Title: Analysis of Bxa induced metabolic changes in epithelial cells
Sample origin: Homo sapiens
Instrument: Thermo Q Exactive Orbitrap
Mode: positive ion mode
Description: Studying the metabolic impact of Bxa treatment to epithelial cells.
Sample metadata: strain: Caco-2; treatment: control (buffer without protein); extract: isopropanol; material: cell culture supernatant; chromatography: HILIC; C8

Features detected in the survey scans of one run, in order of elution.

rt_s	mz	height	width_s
405	250.988	2.6e4	10
405	172.085	2.3e4	10
406	228.069	2.1e4	11
406	185.115	2.0e4	8
406	86.096	2.4e4	11
406	216.923	2.2e4	5
406	81.619	1.9e4	3
406	128.071	3.0e4	13
406	424.868	2.5e4	5
406	484.835	1.9e4	5
406	324.077	1.8e4	6
406	269.035	1.8e4	8
407	146.980	9.0e4	3
407	146.081	2.6e4	10
407	226.952	6.9e4	4
407	121.966	3.3e4	10
407	158.964	2.2e4	4
408	720.591	7.1e4	3
408	720.554	4.8e4	3
408	100.112	3.4e4	10
408	301.285	5.0e4	3
408	174.149	1.8e4	3
409	346.025	8.7e4	2
409	756.552	3.3e4	6
409	347.035	2.7e4	8
409	335.996	2.0e4	3
409	706.538	1.2e5	2
409	128.131	6.3e4	1
409	278.038	5.5e4	7
409	564.359	3.2e4	5
409	406.132	2.0e4	2
409	704.523	2.0e4	3
409	533.086	1.8e4	2
409	534.192	4.0e4	5
409	556.173	2.9e4	5
409	728.521	2.6e4	2
409	391.095	2.0e4	5
410	118.065	1.2e5	1
410	652.160	4.7e4	5
410	146.117	2.6e4	4
410	118.065	1.6e5	1
410	371.327	4.0e4	3
410	578.155	3.0e4	5
411	365.106	6.4e4	5
411	677.703	3.2e4	2
411	227.079	2.4e4	4
411	771.233	8.4e4	4
411	562.190	6.3e4	4
411	568.199	2.8e4	3
411	393.309	2.2e4	4
411	455.070	1.9e4	5
411	353.148	1.9e4	3
411	165.423	1.8e4	2
411	692.559	1.7e4	4
411	166.754	1.7e4	2
411	107.049	7.8e4	4
411	229.097	5.1e4	3
411	642.131	2.4e4	4
411	93.070	1.9e4	3
411	681.727	1.8e4	2
411	157.110	1.7e4	3
412	127.125	1.5e5	3
412	592.222	6.0e4	3
412	776.580	3.0e4	3
412	196.118	2.8e4	3
412	109.092	2.5e4	3
412	369.113	2.4e4	5
412	221.092	1.8e4	3
412	194.076	2.9e4	4
412	779.283	2.2e4	3
413	218.100	1.1e5	4
413	405.162	9.0e4	4
413	473.149	3.3e4	3
414	600.167	2.5e4	2
414	481.094	7.1e4	2
414	296.046	3.0e4	2
414	413.106	1.1e5	2
414	362.020	4.6e4	2
414	481.176	2.2e4	3
415	166.058	7.6e4	1
415	101.071	4.4e4	8
415	616.162	3.4e4	2
415	130.097	7.8e4	4
415	136.048	3.6e4	5
415	138.128	1.0e5	4
415	153.074	3.1e4	3
415	250.165	2.7e4	7
416	183.078	2.6e4	4
416	112.087	1.7e4	4
416	610.175	8.3e4	4
416	318.191	5.6e4	4
416	95.049	4.4e4	3
416	406.132	4.2e4	4
416	160.108	2.0e4	4
417	137.079	9.2e4	3
417	91.054	5.2e4	4
417	170.085	2.9e4	4
417	385.137	2.7e4	3
417	121.065	1.8e4	4
417	690.116	2.8e4	5
417	487.060	1.8e4	6
418	122.081	1.8e4	13
418	497.089	1.7e5	6
418	700.145	2.4e4	3
419	124.087	1.7e5	6
419	267.145	1.1e5	3
419	365.278	9.1e4	2
419	167.090	8.7e4	6
419	158.154	2.4e4	6
419	174.149	4.6e4	4
419	157.097	2.9e4	6
419	318.168	1.9e4	9
420	316.321	1.6e5	11
420	294.033	7.6e4	4
420	343.296	6.7e4	3
420	482.406	3.0e4	11
420	565.076	1.9e4	3
420	481.094	1.9e4	4
420	102.128	1.2e5	5
420	362.020	1.1e5	4
420	158.027	7.7e4	2
420	134.060	6.8e4	10
420	170.077	5.0e4	3
420	172.085	3.9e4	10
420	330.301	3.7e4	11
420	430.008	2.3e4	3
420	351.991	2.0e4	3
421	118.086	5.5e4	12
421	170.077	4.2e4	7
421	121.966	2.0e4	8
421	231.116	2.0e4	21
421	83.060	1.9e4	13
421	146.980	5.3e4	11
421	262.180	3.9e4	11
421	170.087	3.4e4	1
421	158.964	3.0e4	4
421	438.379	2.7e4	12
421	346.025	2.6e4	5
422	226.952	1.2e5	4
422	289.293	9.1e4	10
422	185.115	1.8e4	10
422	150.128	1.7e5	2
422	296.046	9.6e4	3
422	608.386	3.5e4	3
422	202.078	3.2e4	30
422	90.977	1.9e4	4
422	144.982	1.2e5	11
422	158.027	7.2e4	19
422	153.074	4.4e4	2
422	170.085	3.6e4	2
422	194.154	3.0e4	21
422	111.055	2.1e4	4
422	171.078	2.0e4	8
423	250.178	3.6e4	7
423	210.050	7.8e4	6
423	379.122	3.4e4	4
423	170.086	3.3e4	3
423	515.097	1.9e4	2
424	454.111	4.6e4	3
424	447.110	2.3e4	3
424	380.029	2.2e4	4
424	363.127	1.9e4	6
424	465.118	6.7e4	6
424	533.105	2.8e4	6
424	618.194	3.0e4	5
425	550.207	4.5e4	5
425	177.069	4.0e4	6
425	205.068	3.4e4	4
425	203.053	2.6e4	5
425	397.130	6.9e4	5
425	367.122	2.3e4	3
425	154.084	2.3e4	3
425	703.283	1.8e4	4
426	329.143	1.8e5	5
426	482.220	2.4e4	4
426	87.093	1.8e4	4
426	365.106	1.8e4	4
426	244.053	7.5e4	6
427	799.669	9.4e4	4
427	797.653	2.1e4	3
427	406.132	2.5e4	3
427	761.653	1.9e4	4
427	194.022	7.9e4	1
427	237.087	2.4e4	5
428	192.159	2.6e4	5
428	152.054	9.2e4	1
428	783.637	3.3e4	3
428	568.163	2.0e4	2
428	773.654	4.8e4	4
429	251.981	2.4e4	4
429	302.197	1.9e4	3
429	74.096	1.6e5	4
429	134.060	2.6e4	4
429	530.072	2.2e4	2
429	209.996	1.8e4	3
429	397.079	1.7e4	4
430	329.997	1.8e5	6
430	781.620	3.3e4	4
430	759.638	1.0e5	4
430	757.622	4.2e4	3
430	501.031	4.2e4	4
430	707.122	2.2e4	2
430	672.064	2.1e4	3
430	381.084	1.8e4	3
430	433.043	1.7e5	3
430	262.010	1.2e5	4
430	536.089	7.2e4	3
430	102.055	7.2e4	3
430	604.076	5.9e4	3
430	151.058	5.0e4	3
430	87.026	4.0e4	4
430	359.039	1.9e4	3
431	148.043	2.2e4	4
431	586.120	3.6e4	4
431	654.107	1.9e4	5
432	347.099	1.1e5	4
432	156.077	8.3e4	2
432	132.098	5.8e4	3
432	518.132	2.4e4	3
432	415.087	6.5e4	4
433	483.074	3.7e4	6
433	568.163	3.3e4	4
433	500.176	1.9e4	3
433	636.151	1.9e4	5
434	156.077	1.6e5	3
434	753.588	6.0e4	4
434	80.049	2.6e4	5
434	727.573	3.0e4	3
435	244.053	8.8e4	9
435	754.592	3.2e4	5
435	751.573	2.7e4	4
435	482.219	2.3e4	4
435	329.143	1.8e5	5
435	729.591	1.3e5	4
435	705.591	1.1e5	3
435	550.207	4.7e4	4
435	465.118	7.9e4	5
435	618.194	3.4e4	4
435	703.283	1.7e4	4
436	132.105	5.3e4	6
436	199.044	2.6e4	3
436	717.591	6.8e4	3
436	221.026	4.1e4	3
436	533.105	4.1e4	6
436	289.013	2.3e4	3
436	686.182	2.1e4	3
436	128.107	1.8e4	6
437	158.964	3.2e4	1
437	739.573	2.1e4	4
437	192.159	2.0e4	3
437	146.092	9.2e4	2
437	167.154	2.0e4	7
437	161.092	9.1e4	3
437	144.065	6.6e4	3
438	163.133	9.2e4	14
438	78.175	4.2e4	3
438	134.060	3.7e4	4
438	146.980	2.7e4	5
438	78.176	2.7e4	3
438	296.046	2.2e4	2
438	124.087	2.0e4	6
438	78.286	1.7e4	3
438	114.066	1.7e4	4
438	102.128	8.3e4	4
438	726.059	7.3e4	2
438	144.982	6.8e4	5
438	118.086	5.2e4	6
438	141.959	2.5e4	2
438	482.219	2.0e4	1
438	80.617	1.9e4	2
438	74.096	1.3e5	5
438	397.130	1.1e5	1
438	183.074	1.1e5	2
438	527.350	3.3e4	1
438	601.093	3.0e4	3
438	759.551	2.9e4	1
438	794.046	1.8e4	1
439	701.560	1.4e5	3
439	448.016	9.5e4	4
439	516.003	8.8e4	3
439	380.028	7.2e4	4
439	583.991	5.6e4	3
439	165.113	5.5e4	4
439	651.978	4.9e4	3
439	262.180	2.8e4	5
439	719.966	2.6e4	3
439	787.953	2.4e4	2
439	330.301	2.3e4	6
439	130.159	1.8e4	6
439	689.560	4.5e4	2
439	185.115	7.6e4	2
439	258.109	3.0e4	3
439	402.234	2.1e4	2
440	723.542	1.2e5	3
440	407.189	2.2e4	1
440	711.542	5.0e4	2
440	791.529	2.7e4	3
442	669.372	6.3e4	5
442	185.115	1.5e5	6
442	737.359	1.2e5	5
442	703.366	9.8e4	5
442	78.096	5.4e4	5
442	78.096	4.5e4	5
442	474.941	2.8e4	7
442	542.928	2.2e4	6
442	93.204	1.9e4	5
442	771.353	1.2e5	4
442	70.542	7.1e4	5
442	85.650	3.7e4	5
442	85.651	3.0e4	5
442	226.743	2.4e4	4
442	227.160	2.1e4	3
443	135.003	8.7e4	7
443	70.542	6.0e4	5
443	173.454	1.7e4	6
443	270.978	1.1e5	7
443	236.072	1.1e5	7
443	600.883	4.6e4	5
443	406.953	2.8e4	6
443	472.902	2.1e4	10
443	157.084	1.9e4	8
443	107.728	1.7e4	5
443	216.923	3.3e4	6
443	173.452	2.1e4	3
443	420.886	1.8e4	5
444	364.931	1.7e5	6
444	772.856	6.1e4	5
444	635.378	3.8e4	4
444	160.968	6.1e4	6
444	228.018	2.1e4	5
444	225.892	2.1e4	5
444	227.161	2.1e4	4
444	540.890	2.1e4	11
444	608.877	2.0e4	12
445	226.962	5.2e4	6
445	430.934	4.6e4	7
445	619.094	2.9e4	5
445	663.058	2.8e4	3
445	641.076	2.5e4	4
445	731.046	2.1e4	3
445	430.939	1.8e4	7
445	362.942	3.4e4	7
446	597.112	4.7e4	13
447	192.063	3.8e4	4
447	74.096	7.9e4	2
447	250.178	4.7e4	4
447	451.216	2.3e4	2
448	185.115	1.0e5	4
448	172.094	7.7e4	5
448	377.080	4.6e4	2
448	289.090	3.7e4	2
448	355.098	3.3e4	2
448	445.067	3.2e4	2
448	284.134	2.3e4	2
448	446.260	2.0e4	2
448	86.096	1.5e5	2
448	328.161	1.1e5	2
448	333.116	1.1e5	2
448	165.113	3.2e4	5
448	421.106	1.9e5	2
448	377.142	1.7e5	2
448	490.286	3.8e4	2
448	495.242	3.3e4	2
448	202.180	3.0e4	4
448	283.127	1.7e4	3
449	372.187	1.8e5	2
449	465.132	1.1e5	2
449	399.124	8.5e4	2
449	357.088	5.2e4	3
449	557.081	4.6e4	2
449	261.145	3.4e4	3
449	274.201	2.9e4	2
449	416.213	1.8e5	2
449	421.169	1.7e5	2
449	196.170	1.6e5	5
449	152.071	1.3e5	5
449	174.124	1.3e5	2
449	533.120	7.9e4	2
449	379.070	4.3e4	3
449	447.058	2.9e4	3
449	601.107	2.8e4	2
449	469.040	2.6e4	3
449	539.268	2.4e4	2
449	625.069	1.7e4	2
449	443.150	7.0e4	2
449	534.313	3.8e4	2
449	329.146	3.7e4	2
449	351.128	2.6e4	2
449	772.395	2.3e4	2
449	373.110	2.1e4	2
450	460.239	1.2e5	2
450	465.195	9.9e4	2
450	487.177	3.4e4	2
450	383.115	1.8e4	8
450	569.975	1.8e5	7
450	637.963	1.2e5	3
450	705.950	7.5e4	3
450	773.937	5.9e4	3
450	777.023	4.6e4	5
450	141.066	3.6e4	2
